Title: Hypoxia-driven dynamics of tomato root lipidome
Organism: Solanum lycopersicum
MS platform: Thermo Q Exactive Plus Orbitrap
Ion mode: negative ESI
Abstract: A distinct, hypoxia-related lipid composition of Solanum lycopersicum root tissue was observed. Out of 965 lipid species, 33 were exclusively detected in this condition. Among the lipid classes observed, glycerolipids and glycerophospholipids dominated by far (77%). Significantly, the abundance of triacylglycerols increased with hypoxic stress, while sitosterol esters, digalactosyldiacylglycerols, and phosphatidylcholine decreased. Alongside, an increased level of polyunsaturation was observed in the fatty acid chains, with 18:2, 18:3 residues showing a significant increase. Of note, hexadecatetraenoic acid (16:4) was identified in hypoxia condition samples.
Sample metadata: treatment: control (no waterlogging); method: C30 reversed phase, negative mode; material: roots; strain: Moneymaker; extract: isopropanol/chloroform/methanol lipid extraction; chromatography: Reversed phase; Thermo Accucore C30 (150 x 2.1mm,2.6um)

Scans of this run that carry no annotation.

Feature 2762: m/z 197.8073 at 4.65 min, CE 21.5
VERY STRONG at m/z 197.8073.
STRONG at m/z 162.8381.
MEDIUM at m/z 61.9868, 160.8409.
WEAK at m/z 79.9027, 110.9414, 153.0908.

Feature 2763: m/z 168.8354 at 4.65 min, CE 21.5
VERY STRONG at m/z 168.8353.
STRONG at m/z 125.0959.
WEAK at m/z 71.0486, 83.0485, 125.0601, 134.8647, 134.8939.

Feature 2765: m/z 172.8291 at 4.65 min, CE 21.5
VERY STRONG at m/z 172.8298.
STRONG at m/z 111.0802.
WEAK at m/z 59.0122, 87.9897, 99.9244, 115.9191, 116.9272, 129.0543, 129.0907, 129.8776.

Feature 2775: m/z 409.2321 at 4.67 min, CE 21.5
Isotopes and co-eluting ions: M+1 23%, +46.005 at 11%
VERY STRONG at m/z 163.0325.
STRONG at m/z 409.2283.
MEDIUM at m/z 381.2378.

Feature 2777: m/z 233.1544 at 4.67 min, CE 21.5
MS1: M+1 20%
VERY STRONG at m/z 233.1544.
WEAK at m/z 83.0486, 159.0655, 163.0322, 188.9436, 196.0710, 205.0435, 219.2522.

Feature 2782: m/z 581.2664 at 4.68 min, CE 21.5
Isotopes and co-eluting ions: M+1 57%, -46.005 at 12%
VERY STRONG at m/z 112.9842.
STRONG at m/z 163.0320.
MEDIUM at m/z 68.9943, 165.0287.
WEAK at m/z 91.0512, 158.9748, 167.8400, 303.1741.

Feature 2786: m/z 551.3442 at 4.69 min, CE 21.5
VERY STRONG at m/z 269.2488.
STRONG at m/z 112.9841, 253.0943.
MEDIUM at m/z 235.0810.

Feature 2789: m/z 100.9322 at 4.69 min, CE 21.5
VERY STRONG at m/z 100.9322.
STRONG at m/z 99.9244, 100.9246.
WEAK at m/z 100.9013, 100.9668.

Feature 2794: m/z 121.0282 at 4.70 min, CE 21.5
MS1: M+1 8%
VERY STRONG at m/z 121.0282.
MEDIUM at m/z 70.6112, 94.0285.
WEAK at m/z 55.3881, 82.5896.

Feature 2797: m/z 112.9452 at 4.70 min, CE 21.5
VERY STRONG at m/z 68.9943.

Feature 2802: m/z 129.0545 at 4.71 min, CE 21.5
VERY STRONG at m/z 85.0280, 99.9244.
STRONG at m/z 69.0789, 101.0227, 129.0541.

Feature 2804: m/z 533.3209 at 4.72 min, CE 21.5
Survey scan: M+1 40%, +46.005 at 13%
VERY STRONG at m/z 163.0325.
WEAK at m/z 533.3203.

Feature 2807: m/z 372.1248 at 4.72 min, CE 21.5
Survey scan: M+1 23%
VERY STRONG at m/z 99.9243, 327.1272.
STRONG at m/z 115.9195, 144.9224.
MEDIUM at m/z 100.9323, 116.9274, 372.1251.
WEAK at m/z 54.0445, 163.0327.

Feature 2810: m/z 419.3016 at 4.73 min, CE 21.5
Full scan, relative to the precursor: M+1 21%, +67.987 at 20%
VERY STRONG at m/z 70.9659.
STRONG at m/z 51.0099, 135.0495, 137.9176, 180.8718, 303.8419.

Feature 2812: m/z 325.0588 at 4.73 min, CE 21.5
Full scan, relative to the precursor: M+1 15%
VERY STRONG at m/z 325.0588.
STRONG at m/z 162.0245.
MEDIUM at m/z 70.0502, 70.0546, 163.0324.
WEAK at m/z 65.9828, 175.8653, 265.2292, 277.9571, 307.2227.

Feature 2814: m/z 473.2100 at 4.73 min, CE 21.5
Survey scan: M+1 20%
VERY STRONG at m/z 112.9842, 163.0324.
STRONG at m/z 165.9781.
MEDIUM at m/z 68.9941, 166.9814.
WEAK at m/z 319.9688.

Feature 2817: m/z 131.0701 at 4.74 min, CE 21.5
VERY STRONG at m/z 99.9243, 113.9248.
STRONG at m/z 85.0645, 87.0435.
MEDIUM at m/z 114.0009.

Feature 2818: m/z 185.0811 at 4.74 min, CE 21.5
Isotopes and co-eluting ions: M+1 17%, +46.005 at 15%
VERY STRONG at m/z 141.0910, 156.8939, 185.0812.
STRONG at m/z 125.0958, 140.8664, 140.8987.
MEDIUM at m/z 97.0636, 123.0799, 138.8891, 141.9034.

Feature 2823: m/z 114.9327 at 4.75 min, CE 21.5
VERY STRONG at m/z 99.9243, 114.9327.
MEDIUM at m/z 68.9941, 97.9300.

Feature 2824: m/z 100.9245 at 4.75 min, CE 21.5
VERY STRONG at m/z 100.9246.
WEAK at m/z 83.9292.

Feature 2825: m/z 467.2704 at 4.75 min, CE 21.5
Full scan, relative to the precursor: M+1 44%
VERY STRONG at m/z 467.2702.
MEDIUM at m/z 51.9200, 146.0473.
WEAK at m/z 163.0328.

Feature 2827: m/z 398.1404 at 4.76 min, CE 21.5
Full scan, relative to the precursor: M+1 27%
VERY STRONG at m/z 99.9243, 353.1424.
STRONG at m/z 100.9323, 115.9195, 144.9224.
MEDIUM at m/z 116.9272, 163.0326, 164.0352.
WEAK at m/z 73.0952, 277.1295.

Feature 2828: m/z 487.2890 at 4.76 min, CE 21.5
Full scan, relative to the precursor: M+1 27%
VERY STRONG at m/z 112.9842.
MEDIUM at m/z 68.9941.
WEAK at m/z 92.0058, 222.1093, 453.2753, 471.8543.

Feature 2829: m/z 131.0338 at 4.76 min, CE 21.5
VERY STRONG at m/z 113.9249.
STRONG at m/z 87.0437, 99.9244, 131.0338.
MEDIUM at m/z 51.0209, 85.0643, 98.9377, 113.0229, 121.1614.

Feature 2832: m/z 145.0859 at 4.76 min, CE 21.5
VERY STRONG at m/z 100.9322, 115.9194.
MEDIUM at m/z 99.9241, 101.9322, 116.9195, 116.9274.
WEAK at m/z 83.0487, 101.0598.

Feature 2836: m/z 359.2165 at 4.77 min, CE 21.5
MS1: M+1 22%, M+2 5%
VERY STRONG at m/z 359.2164.
STRONG at m/z 163.0325, 331.2215.
MEDIUM at m/z 147.0553, 162.0244.
WEAK at m/z 297.2336.

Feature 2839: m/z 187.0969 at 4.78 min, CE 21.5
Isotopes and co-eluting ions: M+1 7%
VERY STRONG at m/z 187.0968.
STRONG at m/z 125.0958.
MEDIUM at m/z 113.9250, 142.8970, 143.8978, 158.8926, 159.8932.
WEAK at m/z 99.9245, 115.9196, 169.0863.

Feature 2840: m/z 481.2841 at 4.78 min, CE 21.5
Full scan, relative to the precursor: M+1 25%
VERY STRONG at m/z 481.2830.
MEDIUM at m/z 283.2643, 284.2684.
WEAK at m/z 163.0325, 197.0100.

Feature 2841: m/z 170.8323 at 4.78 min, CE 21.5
VERY STRONG at m/z 170.8323.
STRONG at m/z 127.0749.
MEDIUM at m/z 127.1117.
WEAK at m/z 52.9650, 109.0641.

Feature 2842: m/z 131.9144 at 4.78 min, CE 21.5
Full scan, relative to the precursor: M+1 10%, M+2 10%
VERY STRONG at m/z 115.9193.
MEDIUM at m/z 99.9242, 100.9321.
